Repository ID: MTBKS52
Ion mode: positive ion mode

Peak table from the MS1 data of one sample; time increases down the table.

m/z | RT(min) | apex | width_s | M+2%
159.960 | 5.41 | 1.2e1 | 5 | -
110.015 | 5.42 | 1.6e1 | 4 | -
757.181 | 5.42 | 1.1e1 | 4 | -
684.176 | 5.43 | 1.7e1 | 5 | -
741.214 | 5.43 | 1.7e1 | 4 | -
149.023 | 5.45 | 1.4e1 | 3 | -
171.992 | 5.45 | 1.2e1 | 6 | -
156.967 | 5.45 | 1.1e1 | 6 | -
130.967 | 5.45 | 5.7e1 | 48 | -
685.178 | 5.46 | 1.1e1 | 5 | -
491.113 | 5.47 | 5.0e1 | 3 | -
128.952 | 5.48 | 5.2e1 | 31 | -
182.978 | 5.49 | 2.4e1 | 5 | -
845.200 | 5.49 | 1.9e1 | 2 | -
111.516 | 5.49 | 1.1e1 | 6 | -
139.963 | 5.49 | 1.1e1 | 5 | -
112.017 | 5.50 | 2.5e1 | 5 | -
890.567 | 5.50 | 1.7e1 | 4 | -
495.144 | 5.51 | 4.1e1 | 3 | -
963.269 | 5.51 | 3.5e1 | 3 | -
158.001 | 5.51 | 1.2e1 | 3 | -
102.090 | 5.52 | 3.1e1 | 11 | -
492.119 | 5.52 | 1.7e1 | 3 | -
117.959 | 5.53 | 1.2e1 | 5 | -
671.194 | 5.54 | 5.2e1 | 2 | -
771.197 | 5.54 | 5.1e1 | 6 | -
721.200 | 5.54 | 1.1e1 | 2 | -
890.827 | 5.55 | 2.6e1 | 5 | -
716.181 | 5.56 | 1.7e1 | 4 | -
155.001 | 5.56 | 3.0e1 | 4 | -
595.290 | 5.57 | 3.6e1 | 3 | -
271.189 | 5.58 | 1.8e1 | 4 | -
890.571 | 5.59 | 2.6e1 | 7 | -
158.004 | 5.59 | 1.4e1 | 5 | -
185.977 | 5.59 | 1.1e1 | 5 | -
890.840 | 5.60 | 2.7e1 | 8 | -
115.963 | 5.60 | 2.1e1 | 17 | -
497.200 | 5.61 | 2.9e1 | 4 | -
891.085 | 5.61 | 2.2e1 | 6 | -
111.979 | 5.61 | 2.0e1 | 5 | -
112.959 | 5.61 | 1.5e1 | 4 | -
117.959 | 5.61 | 1.2e1 | 7 | -
721.230 | 5.63 | 1.9e1 | 5 | -
159.967 | 5.63 | 1.4e1 | 3 | -
201.014 | 5.64 | 1.8e1 | 5 | -
115.967 | 5.65 | 2.2e1 | 17 | -
169.979 | 5.65 | 1.6e1 | 7 | -
568.165 | 5.68 | 2.8e1 | 3 | -
111.984 | 5.68 | 2.6e1 | 7 | -
890.807 | 5.68 | 1.5e1 | 5 | -
182.981 | 5.70 | 2.7e1 | 13 | -
741.200 | 5.71 | 4.1e1 | 3 | -
110.017 | 5.72 | 2.1e1 | 11 | -
711.189 | 5.72 | 1.8e1 | 3 | -
580.142 | 5.73 | 3.0e1 | 3 | -
114.973 | 5.73 | 1.4e1 | 5 | -
142.962 | 5.73 | 1.1e1 | 9 | -
102.091 | 5.74 | 2.5e1 | 23 | -
111.985 | 5.75 | 2.1e1 | 4 | -
100.510 | 5.75 | 1.4e1 | 5 | -
890.294 | 5.75 | 1.3e1 | 3 | -
115.962 | 5.77 | 2.2e1 | 5 | -
158.002 | 5.78 | 1.0e1 | 5 | -
186.954 | 5.79 | 3.6e1 | 3 | -
201.005 | 5.79 | 2.3e1 | 6 | -
1124.918 | 5.79 | 2.2e1 | 5 | -
331.086 | 5.81 | 2.8e1 | 5 | -
891.331 | 5.81 | 1.4e1 | 2 | -
186.960 | 5.83 | 3.9e1 | 6 | -
219.104 | 5.83 | 3.2e1 | 3 | -
1123.652 | 5.83 | 2.1e1 | 5 | -
139.984 | 5.83 | 1.6e1 | 6 | -
210.016 | 5.85 | 2.9e1 | 3 | -
890.089 | 5.85 | 1.1e1 | 4 | -
139.037 | 5.89 | 5.4e1 | 2 | -
775.207 | 5.89 | 4.2e1 | 4 | -
182.982 | 5.89 | 2.0e1 | 5 | -
111.986 | 5.89 | 1.6e1 | 4 | -
237.960 | 5.91 | 5.8e1 | 4 | -
154.993 | 5.92 | 2.7e1 | 5 | -
1465.185 | 5.92 | 1.5e1 | 5 | -
358.141 | 5.93 | 4.8e1 | 4 | -
341.138 | 5.93 | 3.7e1 | 3 | -
527.154 | 5.93 | 2.6e1 | 4 | -
1464.277 | 5.94 | 3.4e1 | 5 | -
689.221 | 5.94 | 3.0e1 | 5 | -
201.003 | 5.94 | 2.0e1 | 9 | -
171.993 | 5.95 | 1.8e1 | 10 | -
100.507 | 5.96 | 1.5e1 | 16 | -
746.211 | 5.96 | 1.5e1 | 4 | -
143.963 | 5.98 | 1.5e1 | 5 | -
145.935 | 5.98 | 1.4e1 | 6 | -
139.985 | 5.99 | 1.4e1 | 5 | -
110.015 | 6.00 | 2.0e1 | 7 | -
1429.168 | 6.00 | 1.8e1 | 5 | -
117.960 | 6.01 | 1.5e1 | 5 | -
182.976 | 6.02 | 3.0e1 | 6 | -
598.152 | 6.02 | 1.7e1 | 4 | -
112.016 | 6.03 | 3.3e1 | 28 | -
701.203 | 6.05 | 2.5e1 | 4 | -
233.079 | 6.05 | 1.2e1 | 5 | -
775.213 | 6.05 | 4.8e1 | 4 | -
1123.439 | 6.06 | 2.2e1 | 4 | -
111.516 | 6.06 | 1.2e1 | 7 | -
353.083 | 6.07 | 1.8e1 | 8 | -
241.887 | 6.08 | 1.3e1 | 4 | -
184.979 | 6.08 | 1.1e1 | 7 | -
154.997 | 6.10 | 3.4e1 | 4 | -
761.189 | 6.10 | 3.2e1 | 3 | -
1461.514 | 6.10 | 2.0e1 | 4 | -
1123.264 | 6.10 | 1.8e1 | 4 | -
201.010 | 6.11 | 1.8e1 | 2 | -
186.960 | 6.11 | 3.8e1 | 6 | -
112.956 | 6.11 | 1.6e1 | 6 | -
158.008 | 6.11 | 1.2e1 | 4 | -
629.126 | 6.12 | 3.7e1 | 3 | -
982.758 | 6.12 | 1.2e1 | 4 | -
211.126 | 6.15 | 1.0e1 | 3 | -
186.957 | 6.19 | 4.5e1 | 18 | -
114.968 | 6.21 | 1.3e1 | 9 | -
112.014 | 6.22 | 3.8e1 | 14 | -
823.338 | 6.22 | 2.8e1 | 4 | -
157.999 | 6.22 | 1.3e1 | 6 | -
130.967 | 6.23 | 6.1e1 | 45 | -
823.325 | 6.23 | 3.7e1 | 4 | -
184.987 | 6.25 | 1.6e1 | 5 | -
316.159 | 6.26 | 2.7e1 | 3 | -
201.005 | 6.27 | 2.1e1 | 6 | -
110.018 | 6.27 | 2.6e1 | 25 | -
156.964 | 6.28 | 1.1e1 | 5 | -
143.959 | 6.29 | 2.1e1 | 2 | -
209.150 | 6.31 | 1.3e1 | 4 | -
197.155 | 6.32 | 4.2e1 | 3 | -
112.017 | 6.32 | 3.8e1 | 15 | -
182.978 | 6.32 | 3.0e1 | 10 | -
102.092 | 6.32 | 2.7e1 | 21 | -
847.231 | 6.32 | 2.0e1 | 3 | -
171.990 | 6.32 | 1.5e1 | 7 | -
111.982 | 6.35 | 2.7e1 | 22 | -
184.980 | 6.36 | 1.5e1 | 8 | -
761.230 | 6.39 | 1.7e1 | 2 | -
807.327 | 6.39 | 1.0e1 | 4 | -
142.963 | 6.41 | 1.1e1 | 4 | -
201.005 | 6.43 | 1.8e1 | 10 | -
159.968 | 6.43 | 1.0e1 | 5 | -
143.960 | 6.44 | 1.1e1 | 4 | -
169.974 | 6.44 | 2.3e1 | 9 | -
112.967 | 6.44 | 1.0e1 | 6 | -
167.086 | 6.45 | 1.2e1 | 3 | -
113.058 | 6.45 | 1.1e1 | 4 | -
130.964 | 6.46 | 5.9e1 | 10 | -
729.196 | 6.46 | 4.9e1 | 3 | -
111.986 | 6.48 | 2.2e1 | 6 | -
159.965 | 6.49 | 2.0e1 | 6 | -
171.995 | 6.49 | 1.8e1 | 3 | -
241.883 | 6.49 | 1.5e1 | 11 | -
114.972 | 6.53 | 1.7e1 | 9 | -
143.960 | 6.54 | 2.1e1 | 10 | -
182.997 | 6.54 | 1.5e1 | 3 | -
112.960 | 6.55 | 1.6e1 | 4 | -
201.010 | 6.56 | 2.4e1 | 4 | -
110.022 | 6.59 | 2.1e1 | 4 | -
185.982 | 6.60 | 1.5e1 | 12 | -
186.958 | 6.62 | 4.9e1 | 27 | -
258.891 | 6.62 | 1.3e1 | 5 | -
112.958 | 6.63 | 1.3e1 | 4 | -
145.931 | 6.64 | 1.5e1 | 4 | -
184.983 | 6.64 | 1.4e1 | 2 | -
158.004 | 6.64 | 1.4e1 | 11 | -
111.519 | 6.65 | 1.9e1 | 4 | -
149.954 | 6.65 | 1.1e1 | 5 | -
102.091 | 6.67 | 2.3e1 | 13 | -
171.991 | 6.68 | 1.4e1 | 9 | -
182.979 | 6.69 | 3.2e1 | 7 | -
114.972 | 6.69 | 1.6e1 | 4 | -
201.005 | 6.71 | 2.7e1 | 6 | -
154.998 | 6.72 | 3.5e1 | 12 | -
117.963 | 6.72 | 1.0e1 | 4 | -
241.885 | 6.78 | 2.5e1 | 7 | -
112.960 | 6.78 | 1.8e1 | 3 | -
158.001 | 6.79 | 1.4e1 | 8 | -
126.961 | 6.82 | 1.2e1 | 3 | -
154.997 | 6.82 | 3.5e1 | 5 | -
112.015 | 6.84 | 4.5e1 | 42 | -
185.988 | 6.86 | 2.0e1 | 4 | -
114.970 | 6.87 | 1.5e1 | 4 | -
145.929 | 6.88 | 1.1e1 | 4 | -
142.957 | 6.88 | 1.0e1 | 9 | -
182.981 | 6.89 | 3.6e1 | 8 | -
185.979 | 6.91 | 1.3e1 | 8 | -
111.982 | 6.93 | 3.0e1 | 24 | -
186.960 | 6.94 | 4.7e1 | 5 | -
100.508 | 6.94 | 2.6e1 | 13 | -
102.089 | 6.94 | 2.2e1 | 4 | -
159.964 | 6.95 | 1.6e1 | 3 | -
171.991 | 6.96 | 1.7e1 | 5 | -
145.932 | 6.96 | 1.5e1 | 4 | -
201.009 | 6.97 | 2.6e1 | 8 | -
111.520 | 6.98 | 1.5e1 | 6 | -
599.306 | 6.99 | 3.2e1 | 4 | -
